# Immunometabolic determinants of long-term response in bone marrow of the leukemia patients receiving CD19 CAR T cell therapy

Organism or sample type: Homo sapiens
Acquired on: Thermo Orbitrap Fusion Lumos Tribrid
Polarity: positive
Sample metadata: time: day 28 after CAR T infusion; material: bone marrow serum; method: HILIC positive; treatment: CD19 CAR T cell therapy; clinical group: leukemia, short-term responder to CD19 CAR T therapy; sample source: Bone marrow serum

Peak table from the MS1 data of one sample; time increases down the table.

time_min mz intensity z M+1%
9.53 157.975 8.2e5 - -
9.53 142.948 2.8e5 - -
9.53 122.081 2.2e5 - -
9.53 202.994 1.8e5 - -
9.54 126.091 3.8e5 - -
9.55 104.992 6.6e5 - -
9.56 309.166 4.5e5 - -
9.57 139.988 5.8e5 - -
9.58 304.027 2.1e5 - -
9.59 154.977 5.3e5 - -
9.59 196.004 3.0e5 - -
9.61 325.161 6.3e5 1 16
9.61 262.982 1.8e5 - -
9.61 349.001 1.8e5 1 31
9.62 243.983 1.9e5 - -
9.65 138.027 4.1e5 - -
9.66 303.992 1.7e5 - -
9.67 203.007 5.3e5 1 13
9.68 202.056 8.9e5 - -
9.68 125.025 8.2e5 - -
9.68 167.055 3.2e5 - -
9.69 185.046 4.7e5 - -
9.69 165.059 2.4e5 - -
9.72 138.027 4.9e5 - -
9.72 487.213 3.7e5 - -
9.73 126.091 4.0e5 - -
9.73 143.038 1.7e5 - -
9.74 307.063 1.4e6 1 32
9.74 186.043 6.4e5 - -
9.75 284.047 1.6e6 1 29
9.75 126.022 9.4e5 - -
9.75 125.107 3.8e5 - -
9.75 160.046 3.3e5 1 13
9.76 183.062 1.3e6 1 11
9.76 123.040 5.5e5 1 8
9.78 370.031 1.7e5 - -
9.79 267.048 1.1e6 1 26
9.79 222.001 8.5e5 - -
9.79 144.032 7.7e5 - -
9.79 368.033 3.5e5 - -
9.79 184.057 2.9e5 - -
9.80 307.013 6.5e5 1 29
9.81 165.001 5.6e5 - -
9.81 226.021 1.7e5 - -
9.82 125.107 5.1e5 - -
9.82 325.023 3.1e5 1 33
9.82 244.032 2.4e5 - -
9.82 345.018 2.2e5 - -
9.83 247.004 7.6e5 1 15
9.83 139.988 4.8e5 - -
9.83 349.001 2.3e5 1 32
9.83 285.008 2.0e5 - -
9.84 269.045 3.1e5 - -
9.84 275.025 2.9e5 - -
9.85 166.055 4.5e5 - -
9.85 329.006 2.0e5 - -
9.86 104.992 4.6e5 - -
9.87 279.050 5.4e5 - -
9.87 125.107 5.1e5 - -
9.88 206.027 1.9e5 - -
9.89 125.028 2.4e5 - -
9.90 266.998 3.3e5 - -
9.90 409.009 2.3e5 - -
9.91 299.987 5.3e5 - -
9.95 112.978 4.2e5 - -
9.97 97.991 1.0e6 - -
9.97 139.988 5.1e5 - -
9.97 319.970 3.2e5 1 25
9.97 382.999 2.3e5 - -
9.97 404.993 2.3e5 - -
9.97 384.011 2.3e5 1 41
9.97 342.984 1.9e5 1 34
9.98 322.990 1.2e6 1 17
9.99 284.011 7.5e5 - -
9.99 282.975 2.8e5 - -
10.00 341.001 1.7e5 - -
10.01 143.995 9.7e5 - -
10.01 139.018 8.0e5 - -
10.01 116.986 3.9e5 - -
10.01 139.996 2.8e5 - -
10.02 126.136 1.2e6 - -
10.02 80.131 7.2e5 - -
10.02 241.999 2.6e5 - -
10.02 399.988 1.7e5 - -
10.02 300.024 1.2e6 1 12
10.02 398.976 7.4e5 1 17
10.02 240.987 5.8e5 - -
10.02 440.003 4.3e5 1 18
10.02 358.961 4.0e5 1 16
10.02 258.998 3.6e5 - -
10.02 440.965 3.2e5 - -
10.02 480.979 2.6e5 - -
10.02 323.040 2.3e5 - -
10.02 416.987 2.1e5 - -
10.02 301.008 2.0e5 - -
10.02 356.941 2.0e5 - -
10.02 324.988 1.8e5 - -
10.03 140.006 6.6e5 1 12
10.03 556.965 2.3e5 - -
10.03 376.923 1.9e5 - -
10.03 516.950 1.8e5 - -
10.04 218.984 7.8e5 - -
10.04 158.020 1.7e5 - -
10.10 274.937 1.8e5 - -
10.11 125.107 4.7e5 - -
10.11 139.988 4.2e5 - -
10.11 354.941 3.5e5 - -
10.12 90.526 4.8e5 - -
10.13 140.007 8.8e5 - -
10.14 139.018 1.4e6 - -
10.14 222.005 6.1e5 - -
10.14 339.971 5.6e5 1 22
10.14 430.926 2.6e5 - -
10.14 372.943 2.0e5 - -
10.14 374.001 1.9e5 - -
10.15 272.937 5.1e5 - -
10.15 177.958 4.3e5 - -
10.15 276.033 1.9e5 - -
10.16 496.957 1.0e6 1 15
10.16 177.007 9.3e5 - -
10.16 80.131 7.3e5 - -
10.16 335.947 7.3e5 - -
10.16 532.928 5.4e5 - -
10.16 219.018 4.4e5 - -
10.16 418.947 4.0e5 - -
10.16 162.005 3.8e5 - -
10.16 392.950 2.8e5 - -
10.16 241.050 2.6e5 - -
10.16 71.952 2.5e5 - -
10.16 278.968 1.9e5 - -
10.16 147.992 1.9e5 - -
10.16 334.996 1.8e5 - -
10.16 277.478 1.8e5 - -
10.16 142.998 1.8e5 - -
10.16 415.459 1.7e5 - -
10.16 319.995 1.7e5 - -
10.17 455.980 1.6e6 1 14
10.17 301.984 1.4e6 1 9
10.17 572.943 1.3e6 1 16
10.17 218.034 1.1e6 1 7
10.17 432.964 1.1e6 1 12
10.17 316.986 1.1e6 - -
10.17 313.964 1.0e6 1 10
10.17 159.008 7.7e5 1 18
10.17 260.958 6.5e5 - -
10.17 176.023 5.1e5 - -
10.17 204.016 4.7e5 - -
10.17 376.986 4.2e5 - -
10.17 435.467 3.9e5 - -
10.17 286.483 3.7e5 - -
10.17 102.034 3.3e5 - -
10.17 292.986 2.7e5 - -
10.17 290.948 2.1e5 - -
10.17 177.018 1.8e5 - -
10.17 576.936 1.7e5 - -
10.18 154.005 1.8e6 1 5
10.18 199.039 1.6e6 - -
10.18 90.526 1.3e6 - -
10.18 116.986 9.7e5 - -
10.18 81.521 7.1e5 - -
10.18 365.478 6.1e5 2 24
10.18 140.999 3.5e5 - -
10.18 100.029 3.5e5 - -
10.18 99.531 3.1e5 - -
10.18 316.997 2.7e5 - -
10.18 116.002 2.3e5 - -
10.18 91.024 1.9e5 - -
10.19 178.289 4.4e5 - -
10.19 182.025 3.5e5 - -
10.19 474.975 3.1e5 - -
10.19 306.997 2.6e5 - -
10.19 268.999 2.5e5 - -
10.20 185.021 1.1e6 - -
10.20 356.472 6.3e5 - -
10.20 317.959 2.9e5 - -
10.20 183.033 2.3e5 - -
10.21 374.939 1.2e6 - -
10.21 315.964 6.9e5 - -
10.21 141.998 6.0e5 - -
10.21 294.921 2.7e5 - -
10.21 191.023 1.7e5 - -
10.22 356.978 5.5e5 - -
10.22 313.235 5.4e5 1 21
10.22 195.968 2.6e5 - -
10.23 357.261 2.0e5 - -
10.24 202.027 3.0e5 - -
10.25 432.927 1.7e5 - -
10.25 126.136 9.9e5 - -
10.25 140.012 3.1e5 - -
10.26 295.028 3.3e5 - -
10.27 112.978 1.6e6 - -
10.27 140.007 9.3e5 - -
10.28 181.036 4.2e5 - -
10.28 456.942 3.6e5 - -
10.28 255.981 3.4e5 - -
10.28 342.961 2.6e5 - -
10.29 140.008 9.5e5 - -
10.30 141.998 4.4e5 - -
10.30 415.966 1.8e5 - -
10.31 139.996 4.7e5 - -
10.35 420.971 6.1e5 - -
10.35 237.979 5.1e5 - -
10.39 140.008 5.6e5 - -
10.39 140.008 3.9e5 - -
10.39 140.013 1.8e5 - -
10.41 198.989 6.6e5 - -
10.43 181.032 1.7e5 - -
10.44 104.992 4.0e5 - -
10.46 125.107 5.6e5 - -
10.49 262.982 1.6e6 - -
10.49 126.091 4.7e5 - -
10.50 126.136 1.1e6 - -
10.51 139.018 3.9e5 - -
10.53 126.091 4.7e5 - -
10.53 218.934 2.9e5 - -
10.54 126.136 9.8e5 - -
10.55 125.107 6.3e5 - -
10.59 125.107 6.3e5 - -
10.63 126.136 1.1e6 - -
10.63 126.091 5.2e5 - -
10.67 104.992 6.3e5 - -
10.72 125.107 7.0e5 - -
10.73 80.131 7.9e5 - -
10.73 97.991 7.8e5 - -
10.76 140.008 2.1e5 - -
10.83 126.136 1.0e6 - -
10.83 139.018 3.0e5 - -
10.84 175.985 2.0e5 - -
10.85 126.091 5.5e5 - -
10.87 140.006 2.1e5 - -
10.90 98.975 1.3e6 - -
10.93 171.113 1.7e5 - -
10.97 125.107 6.5e5 - -
11.02 80.131 6.8e5 1 7
11.02 126.091 5.3e5 - -
11.02 140.007 2.3e5 - -
11.04 97.991 9.7e5 - -
11.04 141.005 8.0e5 - -
11.05 126.136 1.1e6 - -
11.06 198.951 1.8e5 - -
11.07 139.018 3.4e5 - -
11.10 126.136 1.0e6 - -
11.10 97.991 9.2e5 - -
11.10 149.023 1.9e5 - -
11.13 125.107 6.9e5 - -
11.14 371.316 2.6e5 - -
11.15 97.991 9.9e5 - -
11.16 344.985 2.9e5 - -
11.17 175.001 1.9e5 - -
11.19 140.008 2.2e5 - -
11.21 126.136 1.1e6 - -
11.21 118.086 3.5e5 - -
11.22 140.008 1.9e5 - -
11.23 125.107 7.2e5 - -
11.24 139.988 5.2e5 - -
11.25 140.007 1.9e5 - -
11.31 126.136 1.0e6 - -
11.33 80.131 6.9e5 - -
11.34 391.284 2.5e5 - -
11.35 118.086 3.4e5 - -
11.38 125.107 7.2e5 - -
11.38 173.985 3.5e5 - -
11.38 309.992 2.2e5 - -
11.39 141.005 6.1e5 - -
11.40 196.951 3.9e5 - -
11.40 280.954 2.2e5 - -
11.43 149.060 1.9e5 - -
11.45 151.097 1.6e6 - -
11.48 104.992 7.5e5 - -
11.48 153.979 2.1e5 - -
11.49 126.136 9.6e5 - -
11.49 141.005 5.1e5 - -
11.49 118.086 3.6e5 - -
11.50 126.091 5.2e5 - -
11.50 245.100 3.0e5 - -
11.51 173.079 1.9e6 - -
11.51 125.107 8.2e5 - -
11.51 74.096 7.1e5 - -
11.51 89.060 4.1e5 - -
11.51 284.171 2.5e5 - -
11.51 256.176 2.0e5 - -
11.52 126.136 1.1e6 - -
11.53 197.001 1.4e6 - -
11.53 201.073 2.1e5 - -
11.53 113.964 1.7e5 - -
11.53 215.089 1.7e5 - -
11.54 80.131 6.9e5 - -
11.55 141.005 4.3e5 - -
11.59 283.225 2.0e5 - -
11.59 269.210 1.7e5 - -
11.60 168.123 2.8e5 - -
11.60 327.251 2.2e5 - -
11.61 308.280 4.7e5 - -
11.61 278.954 2.5e5 - -
11.61 341.266 1.7e5 - -
11.62 139.988 4.3e5 - -
11.63 126.136 1.0e6 - -
11.63 291.253 7.0e5 - -
11.63 223.118 4.1e5 1 11
11.64 151.097 1.7e6 - -
11.64 133.086 2.5e5 - -
11.66 196.126 3.2e5 - -
11.66 319.284 1.9e5 - -
11.67 261.243 1.8e5 - -
11.68 98.975 6.0e5 - -
11.68 247.008 1.8e5 - -
11.69 239.149 8.5e5 1 12
11.69 335.279 3.6e5 - -
11.69 336.311 1.8e5 - -
11.69 186.995 2.9e5 - -
11.69 274.274 2.5e5 1 21
11.70 322.295 2.7e5 - -
11.72 125.107 8.3e5 - -
11.72 240.144 3.0e5 - -
11.74 104.992 7.0e5 - -
11.78 126.136 9.4e5 - -
11.85 126.136 1.0e6 - -
11.86 118.086 3.6e5 - -
11.92 126.136 8.8e5 - -
11.98 126.136 9.2e5 - -
12.05 80.131 7.0e5 - -
12.10 142.948 2.7e5 - -
12.11 663.454 8.5e5 1 41
12.11 124.087 2.8e5 - -
12.11 680.480 2.4e5 - -
12.11 537.395 2.0e5 1 37
12.14 279.093 3.2e5 - -
12.18 124.087 3.1e5 - -
12.19 83.060 5.2e5 - -
12.20 126.136 9.4e5 - -
12.24 236.998 2.7e5 - -
12.25 241.023 4.8e5 - -
12.29 74.096 7.0e5 - -
12.33 83.060 5.4e5 - -
12.35 126.136 9.0e5 - -
12.35 124.087 3.3e5 - -
12.36 83.060 6.2e5 - -
12.42 74.096 7.7e5 - -
12.42 124.087 3.4e5 - -
12.42 118.086 3.2e5 - -
12.45 74.096 7.1e5 - -
12.48 124.087 3.7e5 - -
12.49 80.131 6.4e5 - -
12.49 83.060 5.8e5 1 7
12.51 74.096 8.2e5 - -
12.51 104.107 3.5e5 - -
12.57 80.131 6.1e5 - -
12.57 83.060 5.6e5 - -
12.57 124.087 3.8e5 - -
12.58 126.136 9.0e5 - -
12.67 122.096 2.7e5 - -
12.71 126.136 8.8e5 - -
12.72 74.096 1.0e6 - -
12.72 83.060 6.4e5 - -
12.72 104.107 5.3e5 - -
12.73 80.131 6.5e5 - -
12.75 81.045 3.6e5 - -
12.75 162.907 3.2e5 - -
12.76 118.086 3.3e5 - -
12.80 126.136 8.9e5 - -
12.80 83.060 6.0e5 - -
12.81 146.980 1.7e5 - -
12.84 144.982 3.6e5 - -
12.86 80.131 6.4e5 - -
12.93 83.060 6.6e5 - -
12.93 124.087 5.3e5 - -
12.95 126.136 8.8e5 - -
13.03 104.107 4.7e5 - -
13.04 83.060 7.1e5 - -
13.04 124.087 5.6e5 1 8
13.08 80.131 6.3e5 1 6
13.15 126.136 9.0e5 - -
13.15 122.096 3.8e5 - -
13.18 124.087 5.5e5 - -
13.19 83.060 7.0e5 - -
13.19 104.107 5.9e5 - -
13.22 83.060 7.1e5 - -
13.23 74.096 9.4e5 - -
13.23 266.173 3.0e5 - -
13.26 126.136 9.2e5 - -
13.30 124.087 5.4e5 - -
13.31 83.060 8.1e5 - -
13.37 104.107 7.9e5 - -
13.37 81.045 4.5e5 - -
13.39 126.136 9.3e5 - -
13.42 83.060 8.7e5 - -
13.42 114.091 3.9e5 - -
13.43 74.096 1.1e6 - -
13.44 124.087 6.8e5 - -
13.45 80.131 6.0e5 - -
13.49 126.136 8.6e5 - -
13.50 104.107 7.0e5 - -
13.53 80.131 6.1e5 - -
13.53 122.096 4.6e5 - -
13.55 104.107 4.8e5 - -
13.55 81.045 4.4e5 - -
13.56 74.096 1.1e6 - -
13.56 83.060 8.6e5 - -
13.56 124.087 6.6e5 - -
13.58 114.091 4.0e5 - -
